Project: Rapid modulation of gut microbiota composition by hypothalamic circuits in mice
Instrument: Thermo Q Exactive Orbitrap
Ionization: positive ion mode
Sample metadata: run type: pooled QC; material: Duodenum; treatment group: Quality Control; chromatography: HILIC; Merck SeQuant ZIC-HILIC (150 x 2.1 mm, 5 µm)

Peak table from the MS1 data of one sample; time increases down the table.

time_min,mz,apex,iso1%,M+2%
0.16,105.042,1.0e6,-,-
0.16,64.016,8.5e5,-,-
0.16,67.042,2.8e5,-,-
0.16,61.040,2.5e5,-,-
0.16,95.056,4.4e4,-,-
0.16,131.081,3.5e4,-,-
0.16,477.309,2.8e4,-,-
0.21,83.040,1.6e5,-,-
0.21,81.042,7.3e4,-,-
0.21,202.130,2.2e4,-,-
0.32,114.063,4.3e4,-,-
0.38,137.046,8.1e5,-,-
0.38,110.060,4.2e4,-,-
0.38,257.099,2.3e4,-,-
0.43,74.096,1.0e6,-,-
0.43,104.071,6.6e5,-,-
0.43,84.057,4.4e5,-,-
0.43,115.070,3.4e5,-,-
0.43,87.055,3.4e4,-,-
0.43,390.300,2.3e4,-,-
0.43,212.139,2.1e4,-,-
0.48,60.081,3.2e5,-,-
0.48,330.279,3.1e4,-,-
0.48,180.113,3.0e4,-,-
0.48,182.092,2.9e4,-,-
0.48,61.029,2.4e4,-,-
0.54,96.064,4.1e5,-,-
0.54,79.990,3.7e5,-,-
0.54,83.080,1.6e5,-,-
0.54,166.072,3.4e4,-,-
0.54,768.552,2.7e4,-,-
0.54,85.077,2.0e4,-,-
0.59,114.062,6.0e4,-,-
0.65,108.068,5.8e5,-,-
0.65,170.081,2.1e4,-,-
0.70,74.096,1.1e6,-,-
0.70,94.053,4.2e5,-,-
0.70,144.976,2.2e4,-,-
0.81,83.081,1.2e5,-,-
0.92,372.310,7.8e5,-,-
0.92,353.268,7.1e5,-,-
0.92,369.351,6.2e5,-,-
0.92,355.284,4.3e5,-,-
0.92,95.085,2.2e5,-,-
0.92,200.164,1.5e5,-,-
0.92,128.107,1.3e5,-,-
0.92,610.540,1.1e5,-,-
0.92,133.101,8.4e4,-,-
0.92,97.064,7.0e4,-,-
0.92,312.289,4.6e4,-,-
0.97,168.102,8.1e5,-,-
0.97,102.091,7.1e5,6,-
0.97,324.289,5.3e5,-,-
0.97,139.112,5.3e5,-,-
0.97,171.149,5.1e5,-,-
0.97,105.070,5.0e5,-,-
0.97,210.113,4.3e5,-,-
0.97,179.064,2.5e5,-,-
0.97,194.118,2.5e5,-,-
0.97,118.065,2.4e5,-,-
0.97,242.175,1.9e5,-,-
0.97,123.081,1.9e5,-,-
0.97,300.290,1.7e5,-,-
0.97,251.185,1.5e5,-,-
0.97,326.305,1.3e5,-,-
0.97,294.227,1.1e5,-,-
0.97,83.055,1.1e5,-,-
0.97,83.049,9.8e4,-,-
1.03,60.045,1.1e6,-,-
1.03,84.057,1.0e6,-,-
1.03,256.175,9.7e5,-,-
1.03,130.050,7.8e5,-,-
1.03,226.144,7.1e5,-,-
1.03,239.149,6.2e5,-,-
1.03,300.201,6.0e5,10,-
1.03,344.228,4.4e5,-,-
1.03,212.128,4.3e5,-,-
1.03,61.040,4.2e5,-,-
1.03,388.254,3.8e5,-,-
1.03,154.086,2.6e5,-,-
1.03,520.331,2.0e5,-,-
1.03,144.066,1.8e5,-,-
1.03,126.091,1.7e5,-,-
1.03,209.138,1.6e5,-,-
1.03,226.165,1.3e5,-,-
1.03,283.175,1.2e5,-,-
1.03,85.067,1.2e5,-,-
1.03,158.118,1.1e5,-,-
1.03,134.081,1.1e5,-,-
1.03,173.092,1.0e5,-,-
1.03,171.076,9.1e4,-,-
1.03,142.086,8.8e4,-,-
1.03,229.155,8.3e4,-,-
1.03,140.071,8.2e4,-,-
1.03,440.337,7.8e4,-,-
1.03,127.050,7.2e4,-,-
1.03,203.139,7.0e4,-,-
1.03,192.102,6.7e4,-,-
1.03,208.119,6.3e4,-,-
1.03,206.118,6.3e4,-,-
